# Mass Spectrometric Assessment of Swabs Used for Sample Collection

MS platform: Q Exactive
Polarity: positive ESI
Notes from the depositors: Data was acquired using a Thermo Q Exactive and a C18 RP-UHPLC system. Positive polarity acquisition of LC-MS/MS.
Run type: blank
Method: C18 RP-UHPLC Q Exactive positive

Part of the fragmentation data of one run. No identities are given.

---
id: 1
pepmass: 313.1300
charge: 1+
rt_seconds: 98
moz: [75.0511,93.0701,151.0393,181.9647,203.0531,255.1671,313.1257]
intensity: [39,41,364,46,59,46,999]

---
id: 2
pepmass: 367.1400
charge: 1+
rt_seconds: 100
moz: [94.9322,114.0024,123.9946,178.0613,185.0416,251.9887,321.1228,367.1367]
intensity: [67,61,67,65,84,65,97,999]

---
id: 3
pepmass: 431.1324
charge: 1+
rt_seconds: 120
moz: [61.9561,98.9755,113.0709,116.9857,128.9865,146.9963,185.0811,219.0181,237.0283,259.0495,269.1868,280.0265,295.0500,301.0624,313.0579,403.0917,431.1334]
intensity: [52,141,112,82,88,74,237,322,418,91,825,79,125,72,123,263,999]

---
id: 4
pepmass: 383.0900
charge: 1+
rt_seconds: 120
moz: [153.0542,162.8086,254.2491,383.0937]
intensity: [46,40,35,999]

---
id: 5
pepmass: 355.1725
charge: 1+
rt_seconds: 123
moz: [59.0804,158.8508,181.0499,294.9903,297.7030,355.1734]
intensity: [33,42,393,85,40,999]

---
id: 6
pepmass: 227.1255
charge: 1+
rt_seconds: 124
moz: [57.0705,82.0649,83.0854,85.0646,93.0698,95.0490,96.0810,97.0647,109.0646,111.0805,116.9710,125.0592,129.0762,136.9045,137.0597,139.0753,149.0590,155.0699,163.0751,163.1102,164.9009,167.0702,167.1065,171.1074,177.0550,178.0621,181.0491,181.0860,188.9203,195.0660,197.1173,209.0808,216.9158,227.1256]
intensity: [5,6,6,7,8,7,6,8,9,7,6,11,5,132,7,6,7,9,11,8,7,106,8,6,24,14,14,8,11,7,6,33,14,999]

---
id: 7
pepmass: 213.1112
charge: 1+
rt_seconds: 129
moz: [71.0493,79.0544,88.0757,95.0490,98.9754,99.0441,100.0474,103.0542,104.1069,107.0492,109.0646,110.0683,113.9639,123.0441,125.0597,135.0806,136.0843,137.0591,140.0470,151.0389,153.0549,153.0911,155.0701,161.0127,163.0387,163.0754,167.0704,168.0745,170.1253,180.0780,183.0655,184.0690,185.0813,195.0654,195.1014,213.1101]
intensity: [38,49,17,39,38,232,103,33,17,384,22,18,16,20,53,178,17,16,21,19,50,17,22,30,37,355,999,19,41,18,101,16,34,20,178,719]

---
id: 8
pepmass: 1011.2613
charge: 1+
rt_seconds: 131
moz: [153.0551,158.9735,169.0498,184.0732,185.0813,186.9687,197.0814,198.9685,209.0816,216.9800,234.9903,240.9812,241.9872,257.0102,258.9903,275.0211,283.9983,295.9982,298.0135,299.0198,307.9961,311.0210,312.0276,319.0114,323.0200,341.0322,353.0326,386.0309,400.0445,401.0524,402.0582,419.0649,442.0564,443.0609,533.0955,534.0948]
intensity: [250,63,90,268,376,97,66,202,84,475,830,63,406,715,70,457,247,283,188,382,229,728,84,170,77,260,310,280,387,999,65,500,93,73,509,66]

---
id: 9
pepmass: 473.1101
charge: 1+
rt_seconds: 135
moz: [137.0596,194.9741,208.9895,212.9845,214.9646,225.0210,237.0198,239.0001,253.0157,254.0228,255.0314,256.0342,280.0381,310.0490,311.0573,312.0610,327.0537,329.0676,473.1092]
intensity: [23,29,71,17,14,17,43,41,15,26,943,60,14,114,999,89,15,70,14]

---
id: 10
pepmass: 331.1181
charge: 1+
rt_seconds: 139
moz: [123.0442,137.0598,151.0390,155.0866,179.0342,179.0701,183.0777,197.0960,207.0656,210.0683,225.0906,226.0948,231.1022,232.1095,236.9862,241.0874,253.0868,257.0811,257.1179,260.2031,270.0877,271.0956,285.0763,285.1112,299.0914,303.1226,313.1058,314.1932,315.0867,331.1154]
intensity: [290,112,310,59,64,123,59,109,529,69,100,67,425,241,66,55,119,207,128,66,118,104,132,300,60,368,427,80,104,999]

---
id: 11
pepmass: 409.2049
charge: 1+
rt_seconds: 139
moz: [136.0623,278.1613,391.1945,392.2000,409.2065]
intensity: [12,310,861,54,999]

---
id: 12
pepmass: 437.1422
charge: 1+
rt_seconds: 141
moz: [61.0646,103.0990,137.0602,305.1014,418.7782,437.1423]
intensity: [45,54,67,66,57,999]

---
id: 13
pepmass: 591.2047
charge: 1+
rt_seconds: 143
moz: [64.9121,94.0232,111.9163,167.0709,170.0812,269.0439,285.7052,300.0533,543.1849,591.2047]
intensity: [45,52,48,59,310,63,58,63,496,999]

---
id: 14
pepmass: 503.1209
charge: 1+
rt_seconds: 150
moz: [56.9981,81.0706,88.0100,97.0283,101.0599,157.1013,167.0693,174.1381,181.0500,193.0866,199.0938,211.0972,223.0052,226.7850,234.2959,239.0013,253.0174,254.0682,269.0122,285.0416,286.0459,313.6692,340.0605,341.0685,342.0715,359.0798,360.8803,468.6832]
intensity: [26,36,28,45,37,32,51,35,68,55,39,69,40,35,38,57,35,38,70,999,45,38,126,986,53,158,38,41]

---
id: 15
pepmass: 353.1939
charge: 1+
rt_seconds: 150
moz: [98.9757,151.0381,167.0703,168.0735,225.1449,240.1101,259.0724,268.0774,284.0991,335.1471,335.1833,353.1940]
intensity: [5,7,7,6,5,9,19,8,10,8,30,999]

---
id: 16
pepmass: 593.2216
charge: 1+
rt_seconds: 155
moz: [83.0491,116.0979,181.0494,182.0026,205.0470,279.7249,374.8357,381.1156,383.2509,400.0246,431.1693,593.2274]
intensity: [61,58,64,54,557,50,53,93,67,63,693,999]

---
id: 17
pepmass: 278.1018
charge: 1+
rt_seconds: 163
moz: [90.9476,93.0697,95.0489,95.0852,97.0646,105.0695,107.0488,107.0852,109.0644,111.0803,118.9426,121.0642,125.0594,129.0522,130.0556,133.0651,135.0801,136.0617,136.9530,138.0322,145.1008,151.0390,171.0802,176.9480,185.0252,191.0367,191.1068,232.0602,246.0748,254.9949,255.0200,256.0236,259.0941,262.0710,263.0793,278.1016]
intensity: [20,21,12,24,8,9,22,10,17,9,10,9,11,767,69,9,22,10,28,9,9,9,10,8,25,9,13,66,28,9,220,8,26,114,52,999]

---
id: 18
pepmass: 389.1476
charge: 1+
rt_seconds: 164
moz: [59.0916,81.0703,83.9594,87.0442,101.0599,107.0494,107.0857,121.1012,123.0442,137.0963,151.0386,151.1114,153.0549,165.0547,167.0705,175.0281,181.0498,191.1434,205.0858,213.0436,214.0485,223.1325,227.1640,231.0328,231.0539,232.0589,247.0263,249.0643,250.0672,254.0719,258.1351,283.0944,289.0596,303.0843,334.9098,380.7763]
intensity: [12,11,11,13,13,15,15,15,50,14,18,13,27,17,44,17,22,25,14,240,17,12,21,40,999,49,57,401,13,18,284,14,92,23,11,12]

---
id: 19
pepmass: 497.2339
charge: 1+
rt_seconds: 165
moz: [92.0388,95.0494,146.1580,181.0495,270.9090,479.2455,497.2364]
intensity: [28,29,27,37,31,122,999]

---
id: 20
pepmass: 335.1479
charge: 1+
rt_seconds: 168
moz: [67.0543,71.0492,93.0701,99.0439,107.0490,109.0650,123.0439,135.0807,137.0595,163.0746,166.0776,167.0709,167.0832,172.1337,173.0603,173.0974,177.0545,179.0847,181.1008,187.0754,188.0839,193.0857,205.0863,207.0802,207.1002,209.0964,219.1020,220.1092,225.0908,239.1073,253.0860,267.1020,285.1119,299.1264,317.1389,335.1463]
intensity: [21,28,22,35,23,24,23,23,21,20,36,170,34,29,26,22,26,38,33,106,138,95,31,40,26,30,34,213,22,43,27,36,102,39,258,999]

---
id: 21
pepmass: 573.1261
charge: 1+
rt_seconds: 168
moz: [79.0544,81.0336,93.0699,107.0494,135.0808,148.0700,163.0751,167.0701,172.9896,181.0493,186.9689,195.1016,196.1050,198.9697,216.9791,240.9769,253.0158,258.9898,267.0315,267.0580,268.0369,270.0186,271.0265,276.9997,285.0430,294.0204,309.0415,310.0453,312.0287,321.0410,323.0577,335.0580,351.0533,393.0639,411.0757,453.0846]
intensity: [28,29,31,101,34,27,185,105,43,97,26,910,35,45,49,27,98,39,790,49,42,28,110,98,58,51,999,97,119,33,33,58,193,33,35,41]

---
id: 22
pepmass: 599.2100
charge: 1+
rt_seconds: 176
moz: [79.0545,81.0336,81.0699,84.0808,91.8595,102.0913,115.0387,123.1166,137.0595,138.0637,159.0798,161.0961,167.0707,175.1085,181.0495,182.0528,184.1693,187.0756,202.1064,205.0472,206.0490,211.7736,216.1232,219.0622,219.1030,233.1177,249.1121,250.1154,251.1259,267.1223,341.0989,458.7172,491.4512,599.2117]
intensity: [19,13,14,24,11,226,13,48,17,13,15,10,52,11,157,44,12,26,14,446,12,11,47,41,11,42,999,277,50,19,41,12,11,110]

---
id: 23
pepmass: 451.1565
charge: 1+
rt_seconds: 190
moz: [137.0598,167.0703,253.0856,272.1498,277.0864,285.1107,317.0859,451.1581]
intensity: [206,18,9,22,11,21,14,999]

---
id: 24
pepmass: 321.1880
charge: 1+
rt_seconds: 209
moz: [71.0496,83.0492,85.0840,91.0544,93.0699,95.0493,95.0858,97.0647,99.0440,99.0806,105.0334,107.0856,109.0648,111.0803,111.0998,119.0490,121.1011,125.0598,125.0961,135.0803,137.0598,139.0755,149.0597,149.0963,153.0912,153.1105,161.0959,165.0916,171.1201,199.1521,200.1560,235.1337,247.0759,261.0905,303.1605,303.1918]
intensity: [18,40,214,44,22,42,37,15,18,21,88,23,40,19,68,42,20,21,21,41,23,18,21,42,37,89,17,19,22,999,47,24,24,43,110,17]

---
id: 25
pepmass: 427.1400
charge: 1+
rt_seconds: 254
moz: [59.0496,70.9581,72.9374,81.0337,90.9476,105.0336,130.9792,146.9740,148.9898,150.9843,163.0758,168.9950,182.9740,187.0057,191.0157,194.9735,200.9844,205.0161,207.0313,209.0261,211.9878,212.9847,235.0055,236.0083,252.0202,253.0159,254.0187,275.1276,276.0313,293.0470,294.0492,310.0631,311.0575,312.0606,334.0756,427.1417]
intensity: [54,18,25,28,17,139,409,39,225,241,24,12,100,37,49,33,50,34,26,94,13,128,346,22,11,613,33,15,14,284,22,14,999,73,20,12]

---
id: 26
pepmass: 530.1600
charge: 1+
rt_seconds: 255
moz: [81.0337,105.0336,106.0370,130.9790,148.9897,150.9842,163.0755,164.0787,182.9742,187.0053,209.0260,211.9769,212.9839,233.0098,235.0052,251.0210,252.0069,253.0159,270.0188,272.0144,293.0469,297.9922,309.0630,310.0540,311.0573,312.0606,316.0029,317.0090,334.0138,414.0774,530.1603]
intensity: [15,434,18,119,72,64,999,49,20,13,30,16,34,11,114,16,27,179,18,28,101,14,14,15,304,14,189,18,23,47,21]

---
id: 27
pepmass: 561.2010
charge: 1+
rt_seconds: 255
moz: [55.0548,69.0338,79.0547,81.0337,81.0701,83.0494,89.0599,91.0542,93.0698,95.0492,95.0858,105.0700,107.0494,109.0647,109.1010,131.0854,163.0756,179.0020,191.0579,197.0123,215.0230,237.0441,295.0852,296.0891,313.0956,323.0804,324.0842,341.0910]
intensity: [12,29,23,29,14,39,13,11,11,25,10,11,12,13,11,13,12,97,21,505,183,28,426,12,106,999,61,95]

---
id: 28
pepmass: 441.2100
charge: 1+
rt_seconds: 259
moz: [55.0548,59.0496,79.0547,81.0702,83.0857,95.0854,97.0650,105.0337,107.0854,111.0807,115.0754,117.0915,123.0441,125.0962,133.1013,149.0599,179.0016,189.1115,197.0123,197.0777,198.0152,211.0939,215.0229,216.0269,237.0432,253.1042,267.1208,277.0745,295.0853,296.0894,313.0965,399.1119,400.1151,401.1185,417.1237,441.2055]
intensity: [22,134,18,21,18,24,49,60,45,22,107,26,19,46,24,48,154,22,999,73,136,59,346,26,21,50,63,108,198,82,46,427,225,23,52,575]

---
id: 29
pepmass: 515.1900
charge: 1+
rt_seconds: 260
moz: [56.9654,59.0495,79.0544,81.0338,81.0702,93.0700,109.0650,112.9911,125.0966,131.0015,133.0174,149.0127,160.9913,171.0321,179.0016,189.0436,191.0591,197.0123,198.0155,207.0545,209.0690,215.0229,237.0435,261.1102,277.0748,295.0852,296.0880,299.0576,313.0957,399.1118,417.1207,515.1975]
intensity: [37,10,22,13,11,11,11,13,22,38,31,13,14,10,114,123,179,890,31,30,42,310,38,24,47,999,54,42,194,124,12,27]

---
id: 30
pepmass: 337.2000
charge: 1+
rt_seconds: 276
moz: [69.0339,71.0494,71.0858,79.0543,81.0703,85.0651,93.0697,95.0857,97.0652,99.0803,105.0334,105.0695,107.0493,107.0855,109.0651,109.1010,119.0856,121.0650,121.1014,123.0810,125.0962,127.1118,135.0810,137.0595,137.0957,145.1009,149.0964,151.0746,155.0315,165.1278,167.0706,167.1067,173.1322,291.1227,319.1890,337.1974]
intensity: [28,39,35,85,84,30,85,90,37,78,42,31,26,113,45,33,88,29,36,26,78,45,47,26,47,27,44,32,86,32,44,101,35,32,34,999]

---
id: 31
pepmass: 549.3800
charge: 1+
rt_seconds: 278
moz: [55.0550,67.0548,71.0497,79.0546,81.0341,81.0699,83.0495,89.0599,93.0701,95.0491,95.0863,97.1019,99.0441,105.0702,109.0648,109.1018,123.0427,125.0969,131.0868,133.1018,149.0586,149.0967,161.0963,163.0751,163.1125,184.0738,191.1053,193.1219,207.1027,302.9995,333.1692,335.1841,349.2053,379.0354,549.3804]
intensity: [17,25,17,33,43,23,43,36,27,31,26,24,25,27,30,30,22,22,21,25,22,31,24,23,19,23,35,31,23,17,29,35,21,18,999]

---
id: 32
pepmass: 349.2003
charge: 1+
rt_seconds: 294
moz: [55.0547,59.0496,67.0547,71.0858,79.0545,81.0700,83.0857,91.0544,93.0700,99.0440,105.0337,105.0702,107.0492,107.0855,109.1012,117.0702,119.0858,121.0284,121.1012,123.0807,125.0960,133.1014,145.1015,149.0600,149.0964,159.1169,161.0969,163.1124,165.0542,165.0899,219.0990,251.1256,275.2010,331.1894,331.2282,349.1987]
intensity: [29,151,54,29,60,95,28,25,83,24,70,34,86,88,29,28,53,178,26,30,26,76,28,73,76,27,33,32,53,27,26,23,23,50,23,999]

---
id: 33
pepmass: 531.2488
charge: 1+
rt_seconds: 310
moz: [110.9756,128.9861,144.9815,147.0329,149.0484,161.0487,183.0319,189.0434,201.0434,202.0470,207.0541,219.0543,220.0574,225.0652,237.0648,247.0484,257.1053,261.1014,265.0590,275.1161,285.1001,303.1112,304.1146,321.1220,322.1256,326.1273,355.1082,373.1188,401.1118,411.1681,415.1652,429.1801,439.1650,457.1747,458.1791]
intensity: [14,15,13,20,14,18,22,62,276,13,155,999,31,17,117,18,15,30,13,53,53,595,50,254,16,10,14,21,41,15,14,54,10,121,13]

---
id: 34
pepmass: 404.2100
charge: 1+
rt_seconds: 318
moz: [67.0545,71.0858,83.0856,93.0703,95.0854,99.0803,107.0854,119.0856,121.0648,133.1012,230.0806,231.0889,233.0785,234.1125,244.0974,246.1120,260.1283,272.0921,290.1021,291.1042,346.1656,358.2012,378.2302,386.1974]
intensity: [12,58,13,16,17,36,19,11,13,14,16,11,22,20,45,124,124,48,999,69,43,152,12,40]

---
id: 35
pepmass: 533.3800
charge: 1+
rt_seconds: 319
moz: [81.0702,89.0600,91.0542,95.0858,95.1006,97.0644,104.8966,105.0699,107.0858,109.0649,123.0800,125.0957,131.0854,133.0858,135.0803,149.0598,165.1271,177.0893,191.1046,209.1327,275.1271,317.1731,333.2048,334.3174,361.0162,391.2075,479.5417,533.3880]
intensity: [34,41,21,22,22,25,22,23,31,26,34,35,38,35,28,49,28,24,33,25,44,24,36,22,26,31,26,999]

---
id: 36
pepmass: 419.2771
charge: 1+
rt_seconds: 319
moz: [50.0024,55.0548,57.0704,67.0545,69.0702,71.0859,81.0701,83.0857,84.0289,85.0643,85.1018,87.0444,89.0598,93.0700,95.0491,95.0858,97.1012,99.0804,103.0492,105.0335,109.1013,111.0808,111.1166,121.1015,123.1173,125.0962,133.0859,135.0813,149.0601,177.1125,191.1051,233.0784,239.1507,401.2688]
intensity: [25,133,132,55,431,64,63,266,31,32,33,33,999,50,37,178,253,31,30,63,148,31,98,52,40,56,436,50,73,69,38,166,44,43]

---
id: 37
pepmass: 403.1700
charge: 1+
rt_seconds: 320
moz: [67.0547,71.0493,71.0859,81.0698,83.0855,89.0597,93.0700,95.0855,95.1208,97.0650,105.0332,107.0855,109.0652,109.1014,121.1011,123.0805,125.0962,126.9987,131.9539,133.1009,135.1172,149.0594,149.0955,160.8850,161.0947,233.0774,235.2103,290.1006,346.1650,358.2006,403.1715]
intensity: [9,10,12,13,10,13,12,13,7,8,8,11,9,13,10,13,10,7,8,13,12,11,13,8,12,12,8,12,14,10,999]

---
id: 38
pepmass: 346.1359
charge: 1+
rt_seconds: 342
moz: [56.9653,136.9214,154.9322,172.9429,190.9534,195.9591,208.9638,213.9694,243.1638,261.1731,305.1107,323.1199,341.1308,342.1359]
intensity: [175,55,217,999,981,20,42,19,18,20,18,165,511,32]

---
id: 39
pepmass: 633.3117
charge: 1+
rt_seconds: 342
moz: [67.0546,69.0703,71.0858,72.9375,79.0543,81.0339,81.0700,83.0492,89.0595,93.0701,97.1015,105.0703,109.1015,121.1007,131.0856,215.0365,225.0200,227.0354,227.1284,243.0320,245.0472,246.0507,253.0518,259.0631,263.0569,267.0675,271.0625,283.0630,285.0790,301.0728,349.1461,350.1503,367.1579,368.1592,443.0711,600.1141]
intensity: [32,32,43,36,35,45,46,39,32,42,35,30,28,29,31,29,29,49,53,32,999,34,42,55,55,161,210,156,104,194,626,42,308,33,32,29]

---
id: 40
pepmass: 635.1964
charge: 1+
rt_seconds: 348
moz: [81.0337,95.0491,105.0335,105.0699,106.0369,149.0598,150.0632,150.9841,176.9993,182.9739,194.9737,195.0105,212.9846,220.9897,239.0003,240.0035,265.0156,266.0183,282.0305,283.0261,284.0287,306.0416,325.0155,326.0200,343.0267,345.1526,363.1624,369.0422,370.0441,387.0527,388.0547,467.0086,555.2408,635.1987]
intensity: [12,21,876,19,34,999,51,161,27,20,38,20,140,134,269,17,320,23,14,546,39,12,176,17,105,19,18,150,13,132,17,13,51,34]
